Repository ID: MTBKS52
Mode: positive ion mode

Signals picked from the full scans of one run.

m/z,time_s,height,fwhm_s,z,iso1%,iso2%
849.310,854,3.0e1,4,-,-,-
1477.830,854,1.8e1,4,-,-,-
667.382,855,7.6e1,5,1,54,-
764.376,855,5.8e1,7,-,-,-
714.459,855,5.0e1,5,-,-,-
1443.886,855,4.9e1,4,-,-,-
831.298,855,4.1e1,7,-,-,-
833.288,855,4.0e1,3,-,-,-
1579.752,855,2.6e1,3,-,-,-
871.291,855,1.8e1,4,-,-,-
1449.880,855,1.8e1,5,-,-,-
808.377,855,1.6e1,7,-,-,-
571.233,855,1.6e1,7,-,-,-
1422.947,855,1.5e1,5,-,-,-
738.421,855,7.6e1,5,-,-,-
806.381,855,7.5e1,6,-,-,-
811.523,855,7.1e1,7,-,-,-
649.398,855,4.6e1,4,-,-,-
1450.875,855,4.3e1,3,-,-,-
726.411,855,4.1e1,6,-,-,-
609.361,855,3.0e1,3,-,-,-
1451.378,855,3.0e1,5,-,-,-
770.366,855,2.9e1,6,-,-,-
1094.145,855,2.4e1,3,-,-,-
737.911,855,2.4e1,5,-,-,-
145.959,855,1.9e1,4,-,-,-
768.880,855,1.9e1,4,-,-,-
627.345,856,5.5e1,4,-,-,-
1443.901,856,5.4e1,6,-,-,-
487.347,856,4.1e1,6,-,-,-
1421.887,856,2.8e1,4,-,-,-
725.403,856,2.6e1,5,-,-,-
716.424,856,1.7e1,4,-,-,-
505.337,856,4.6e1,4,-,-,-
253.181,856,3.2e1,8,-,-,-
765.377,857,5.4e1,9,-,-,-
691.403,857,3.4e1,4,-,-,-
832.315,857,3.2e1,4,-,-,-
708.397,857,2.5e1,5,-,-,-
806.368,858,5.8e1,3,1,75,-
769.376,858,5.5e1,8,-,-,-
386.190,858,5.3e1,9,-,-,-
397.375,858,2.9e1,5,-,-,-
650.402,858,2.9e1,5,-,-,-
243.883,858,2.5e1,4,-,-,-
1438.943,858,2.4e1,7,-,-,-
513.385,858,5.2e1,7,-,-,-
335.149,858,4.3e1,5,-,-,-
254.087,858,3.0e1,3,-,-,-
489.351,858,2.5e1,4,-,-,-
625.820,859,8.8e1,5,2,85,-
626.825,859,4.9e1,4,-,-,-
365.248,859,2.9e1,4,-,-,-
771.366,859,2.1e1,4,-,-,-
115.969,859,1.9e1,4,-,-,-
273.190,859,1.5e1,6,-,-,-
1193.726,859,6.5e1,5,1,70,-
561.319,859,5.5e1,5,-,-,-
245.226,859,5.2e1,5,-,-,-
1251.655,859,5.1e1,6,-,-,-
561.830,859,4.7e1,4,-,-,-
354.277,859,3.1e1,3,-,-,-
1252.640,859,2.4e1,5,-,-,-
537.180,859,2.4e1,3,-,-,-
381.237,859,1.7e1,4,-,-,-
573.389,860,6.3e1,3,-,-,-
673.413,860,5.8e1,4,-,-,-
565.402,860,4.2e1,3,-,-,-
317.207,860,3.9e1,4,-,-,-
261.214,860,2.4e1,2,-,-,-
624.317,860,2.2e1,3,-,-,-
181.125,860,1.8e1,4,-,-,-
584.416,860,7.3e1,5,-,-,-
597.391,860,4.6e1,4,-,-,-
142.994,860,1.5e1,12,-,-,-
167.108,861,3.2e1,5,-,-,-
894.456,861,2.9e1,4,-,-,-
145.952,861,2.4e1,5,-,-,-
650.417,861,2.3e1,3,-,-,-
598.410,861,4.3e1,5,-,-,-
140.997,861,4.1e1,14,-,-,-
526.417,861,2.0e1,5,-,-,-
662.440,861,2.0e1,2,-,-,-
143.959,862,4.6e1,9,-,-,-
141.985,862,3.6e1,5,-,-,-
542.179,863,4.3e1,6,-,-,-
302.983,864,3.7e1,3,-,-,-
578.183,864,4.9e1,5,-,-,-
115.965,864,2.2e1,9,-,-,-
687.117,864,2.1e1,12,-,-,-
809.271,864,1.6e1,4,-,-,-
756.524,865,6.2e1,4,-,-,-
143.962,865,4.6e1,3,-,-,-
539.683,865,3.5e1,10,-,-,-
455.097,865,1.5e1,4,-,-,-
291.609,865,4.1e1,15,-,-,-
145.956,865,2.2e1,11,-,-,-
503.219,866,6.9e1,11,1,29,-
512.222,866,6.6e1,7,2,56,-
542.190,866,4.4e1,2,-,-,-
271.593,866,4.2e1,7,-,-,-
521.224,866,4.1e1,6,-,-,-
269.092,866,3.4e1,8,-,-,-
391.224,866,2.6e1,6,-,-,-
541.673,866,1.9e1,5,-,-,-
570.339,866,1.8e1,4,-,-,-
536.178,867,4.8e1,5,-,-,-
1019.444,867,4.3e1,4,-,-,-
272.097,867,3.8e1,5,-,-,-
538.183,867,3.5e1,7,-,-,-
1025.453,867,3.2e1,7,-,-,-
337.280,867,2.9e1,4,-,-,-
493.716,867,2.4e1,3,2,87,-
510.216,867,2.4e1,3,-,-,-
1122.356,867,1.9e1,6,-,-,-
378.347,867,1.8e1,6,-,-,-
1503.708,867,5.9e1,11,-,-,-
578.189,867,5.4e1,14,-,-,-
1505.711,867,4.9e1,3,-,-,-
514.315,867,3.6e1,5,-,-,-
685.110,867,3.6e1,9,-,-,-
543.182,867,3.3e1,8,-,-,-
780.802,867,2.6e1,8,2,147,-
782.309,867,2.1e1,4,-,-,-
1051.421,867,1.7e1,5,-,-,-
568.129,867,1.5e1,4,-,-,-
528.324,868,7.6e1,8,-,-,-
780.317,868,4.9e1,9,-,-,-
468.280,868,2.5e1,5,-,-,-
507.254,868,2.6e1,6,-,-,-
701.465,868,2.3e1,6,-,-,-
433.233,869,4.8e1,16,-,-,-
1020.465,869,2.8e1,6,-,-,-
917.505,869,2.3e1,6,-,-,-
686.106,869,1.9e1,4,-,-,-
1024.446,869,5.1e1,12,-,-,-
338.345,869,3.2e1,5,-,-,-
1121.377,869,3.1e1,10,-,-,-
1077.348,869,2.0e1,6,-,-,-
100.010,869,1.6e1,7,-,-,-
503.718,870,3.6e1,10,-,-,-
579.193,870,2.3e1,4,-,-,-
1043.428,870,2.0e1,9,-,-,-
469.104,870,1.8e1,5,-,-,-
270.601,870,7.9e1,4,-,-,-
1079.353,870,1.6e1,5,-,-,-
639.118,871,5.3e1,17,-,-,-
452.388,871,3.1e1,7,-,-,-
512.726,871,3.0e1,6,-,-,-
1123.346,871,2.7e1,2,-,-,-
397.383,871,2.6e1,4,-,-,-
1025.437,871,2.2e1,6,-,-,-
756.506,871,1.6e1,5,-,-,-
542.182,871,5.5e1,7,-,-,-
543.175,871,3.2e1,6,-,-,-
353.332,871,3.2e1,4,-,-,-
269.098,871,2.8e1,6,-,-,-
968.522,871,2.8e1,4,-,-,-
493.220,872,3.0e1,6,-,-,-
781.810,872,2.6e1,4,-,-,-
417.246,872,2.5e1,4,-,-,-
142.993,872,1.8e1,7,-,-,-
539.673,873,3.1e1,4,-,-,-
182.964,873,3.0e1,9,-,-,-
367.191,873,2.4e1,3,-,-,-
1020.460,873,2.2e1,3,-,-,-
1122.382,873,1.4e1,5,-,-,-
542.192,873,4.5e1,11,-,-,-
291.115,873,2.4e1,8,-,-,-
182.187,873,1.9e1,4,-,-,-
686.128,873,1.8e1,4,-,-,-
536.185,874,4.5e1,4,-,-,-
786.525,874,2.9e1,6,1,60,-
503.709,874,2.3e1,5,-,-,-
540.549,874,1.7e1,5,-,-,-
537.181,874,4.1e1,7,2,33,-
115.961,874,1.9e1,7,-,-,-
544.184,874,1.7e1,4,-,-,-
100.015,874,1.6e1,6,-,-,-
568.134,875,1.6e1,3,-,-,-
763.453,875,4.8e1,6,1,49,26
685.110,875,3.7e1,3,-,-,-
141.985,875,3.7e1,11,-,-,-
580.206,875,1.8e1,7,-,-,-
270.598,876,5.3e1,7,-,-,-
338.342,876,2.6e1,4,-,-,-
949.534,876,1.5e1,3,-,-,-
1019.421,876,2.5e1,4,-,-,-
139.990,877,7.5e1,7,-,-,-
245.878,877,2.1e1,3,-,-,-
304.979,877,1.9e1,5,-,-,-
968.537,877,2.3e1,8,-,-,-
686.103,877,1.6e1,5,-,-,-
141.958,877,1.6e1,4,-,-,-
514.305,878,1.7e1,3,-,-,-
608.604,878,1.6e1,7,-,-,-
989.500,880,2.1e1,6,-,-,-
947.522,880,1.8e1,6,-,-,-
352.321,880,8.8e1,4,-,-,-
353.320,880,3.0e1,3,-,-,-
145.957,880,2.3e1,6,-,-,-
892.537,881,3.0e1,3,-,-,-
578.182,881,2.9e1,4,-,-,-
452.385,881,2.3e1,4,-,-,-
780.245,881,5.3e1,3,-,-,-
284.915,881,2.0e1,3,-,-,-
724.370,882,8.2e1,3,1,49,-
388.136,882,6.5e1,4,-,-,-
589.244,882,4.6e1,3,-,-,-
696.339,882,4.4e1,2,-,-,-
389.134,882,3.1e1,3,-,-,-
101.069,882,2.9e1,3,-,-,-
1021.461,882,2.6e1,4,-,-,-
1102.551,882,2.6e1,5,-,-,-
223.989,882,2.3e1,7,-,-,-
241.885,882,1.8e1,6,-,-,-
630.576,882,1.5e1,3,-,-,-
367.625,882,7.7e1,5,-,-,-
312.262,882,4.7e1,6,-,-,-
1121.569,882,3.4e1,4,-,-,-
781.261,882,2.5e1,4,-,-,-
417.234,882,1.9e1,3,-,-,-
165.988,882,1.6e1,7,-,-,-
754.505,883,4.5e1,3,-,-,-
547.392,883,3.2e1,3,-,-,-
968.555,883,2.8e1,5,-,-,-
701.327,883,2.1e1,4,-,-,-
740.491,883,2.1e1,6,-,-,-
755.482,883,2.0e1,5,-,-,-
639.113,883,4.1e1,4,-,-,-
617.408,883,3.4e1,7,-,-,-
600.405,883,3.3e1,4,-,-,-
497.307,883,3.3e1,4,-,-,-
641.112,883,3.0e1,5,-,-,-
243.882,884,5.1e1,5,-,-,-
599.398,884,2.3e1,8,-,-,-
485.281,884,6.5e1,5,-,-,-
633.414,884,3.7e1,3,-,-,-
337.278,884,2.5e1,6,-,-,-
625.316,884,2.1e1,5,2,52,-
967.540,885,3.9e1,4,-,-,-
508.268,885,3.5e1,5,-,-,-
142.988,885,1.7e1,4,-,-,-
431.220,885,1.6e1,3,-,-,-
715.197,885,1.5e1,3,-,-,-
315.275,885,1.5e1,4,-,-,-
1025.456,885,2.7e1,10,-,-,-
580.216,885,2.6e1,5,-,-,-
223.992,885,2.1e1,4,-,-,-
110.020,885,1.6e1,6,-,-,-
1024.470,885,1.6e1,3,-,-,-
484.281,885,1.5e1,3,-,-,-
560.497,885,1.5e1,7,-,-,-
494.465,886,2.1e1,17,-,-,-
590.560,886,1.8e1,4,-,-,-
564.558,886,1.6e1,4,-,-,-
304.970,886,3.7e1,4,-,-,-
101.070,886,3.1e1,12,-,-,-
338.343,886,1.7e1,4,-,-,-
239.237,886,1.5e1,6,-,-,-
165.991,887,1.9e1,6,-,-,-
100.009,887,1.7e1,3,-,-,-
142.993,887,1.6e1,8,-,-,-
686.125,887,1.5e1,7,-,-,-
508.475,887,2.0e1,4,-,-,-
496.456,887,1.9e1,3,-,-,-
578.569,887,1.8e1,8,-,-,-
606.597,887,1.6e1,4,-,-,-
270.601,887,1.5e1,5,-,-,-
650.637,888,1.5e1,8,-,-,-
140.994,888,4.4e1,3,-,-,-
508.487,889,2.2e1,4,-,-,-
223.987,889,2.3e1,7,-,-,-
582.220,889,2.2e1,3,-,-,-
684.146,889,2.0e1,3,-,-,-
689.126,889,1.5e1,5,-,-,-
355.345,890,2.1e1,3,-,-,-
468.279,890,3.9e1,3,-,-,-
520.492,890,2.5e1,4,-,-,-
543.196,891,6.9e1,7,-,-,-
874.518,891,4.9e1,4,-,-,-
970.580,891,2.7e1,4,-,-,-
869.554,891,1.7e1,3,-,-,-
455.225,891,2.8e1,5,-,-,-
1027.480,891,1.7e1,4,-,-,-
270.095,892,2.5e1,5,-,-,-
687.135,892,3.1e1,5,-,-,-
417.240,892,2.2e1,3,-,-,-
606.599,892,1.7e1,5,-,-,-
304.974,893,4.8e1,18,-,-,-
530.343,893,2.5e1,5,-,-,-
538.203,893,2.2e1,7,-,-,-
604.572,893,1.7e1,6,-,-,-
969.557,893,5.7e1,8,-,-,-
486.289,893,3.8e1,10,-,-,-
682.158,893,3.0e1,5,-,-,-
552.537,893,2.3e1,7,-,-,-
506.469,893,1.8e1,5,-,-,-
1025.467,894,3.2e1,6,-,-,-
532.483,894,2.2e1,3,-,-,-
140.998,894,6.1e1,7,-,-,-
291.617,894,2.8e1,6,-,-,-
239.234,894,2.2e1,10,-,-,-
615.409,894,2.0e1,3,-,-,-
633.412,894,1.9e1,7,-,-,-
101.008,894,1.9e1,8,-,-,-
686.519,894,1.5e1,4,-,-,-
991.551,895,3.3e1,7,-,-,-
660.641,895,1.5e1,7,-,-,-
470.462,895,1.5e1,5,-,-,-
641.123,895,3.8e1,10,-,-,-
599.403,895,3.4e1,3,-,-,-
601.404,895,2.6e1,3,-,-,-
520.483,896,2.4e1,6,-,-,-
526.521,896,1.8e1,4,-,-,-
1025.477,897,3.2e1,6,-,-,-
523.247,897,2.9e1,4,-,-,-
522.502,897,2.5e1,4,-,-,-
537.520,897,1.4e1,7,-,-,-
687.125,897,3.3e1,3,-,-,-
600.418,897,3.1e1,5,-,-,-
138.975,897,2.3e1,7,-,-,-
568.571,897,2.2e1,5,-,-,-
1027.461,897,1.9e1,4,-,-,-
604.586,897,1.8e1,5,-,-,-
364.362,898,2.8e1,4,-,-,-
518.457,898,1.5e1,8,-,-,-
117.960,898,1.9e1,9,-,-,-
538.195,898,1.8e1,5,-,-,-
486.296,899,3.0e1,5,-,-,-
535.497,899,1.8e1,7,-,-,-
590.559,899,1.8e1,7,-,-,-
245.877,899,3.6e1,4,-,-,-
142.991,899,2.7e1,3,-,-,-
662.653,899,2.1e1,9,-,-,-
165.991,900,3.9e1,7,-,-,-
284.918,900,3.4e1,3,-,-,-
580.203,900,2.7e1,5,-,-,-
632.592,900,1.6e1,4,-,-,-
522.493,900,2.5e1,6,-,-,-
228.198,901,3.4e1,7,-,-,-
498.496,901,1.7e1,6,-,-,-
395.358,901,3.5e1,6,-,-,-
824.546,901,2.8e1,7,-,-,-
544.208,901,2.6e1,10,-,-,-
291.614,901,2.1e1,4,-,-,-
1025.455,901,2.1e1,3,-,-,-
140.994,902,7.3e1,9,-,-,-
447.248,902,4.7e1,12,-,-,-
454.404,902,3.6e1,4,-,-,-
264.244,902,3.4e1,3,-,-,-
165.988,902,3.3e1,3,-,-,-
523.235,902,3.1e1,4,-,-,-
582.223,902,3.0e1,6,-,-,-
615.397,902,2.8e1,5,-,-,-
564.537,902,2.6e1,5,-,-,-
437.090,902,2.5e1,4,-,-,-
212.198,902,2.5e1,6,-,-,-
616.409,902,2.5e1,6,-,-,-
113.516,902,1.5e1,7,-,-,-
467.275,902,8.6e1,7,1,38,-
335.168,902,4.8e1,5,-,-,-
542.210,902,4.3e1,3,-,-,-
606.588,902,3.0e1,6,-,-,-
494.799,902,1.6e1,4,-,-,-
399.390,903,7.3e1,6,1,38,-
283.280,903,3.7e1,5,-,-,-
592.576,903,2.6e1,5,-,-,-
643.130,903,2.1e1,5,-,-,-
558.507,903,1.6e1,4,-,-,-
478.437,903,1.5e1,10,-,-,-
736.469,903,8.0e1,7,-,-,-
338.335,903,4.8e1,3,-,-,-
269.068,903,3.4e1,5,-,-,-
580.571,903,3.0e1,7,1,53,-
142.994,903,2.8e1,7,-,-,-
737.457,903,2.7e1,3,-,-,-
508.476,903,2.6e1,7,-,-,-
156.991,903,2.2e1,11,-,-,-
576.551,903,2.0e1,5,-,-,-
616.565,903,2.0e1,5,-,-,-
589.558,903,1.7e1,7,-,-,-
337.318,904,6.5e1,7,-,-,-
682.147,904,2.3e1,6,-,-,-
582.582,904,2.4e1,7,-,-,-
610.620,904,2.1e1,4,-,-,-
468.279,904,2.1e1,5,-,-,-
689.141,904,1.9e1,4,-,-,-
113.963,904,1.9e1,6,-,-,-
545.209,904,1.9e1,10,-,-,-
595.592,904,1.5e1,6,-,-,-
510.501,905,2.6e1,6,-,-,-
100.960,905,2.1e1,4,-,-,-
534.495,905,3.6e1,2,-,-,-
536.515,905,3.4e1,12,-,-,-
684.149,905,2.6e1,10,-,-,-
496.483,905,2.6e1,4,-,-,-
632.605,905,2.6e1,6,-,-,-
652.651,905,1.7e1,5,-,-,-
144.985,906,5.2e1,6,-,-,-
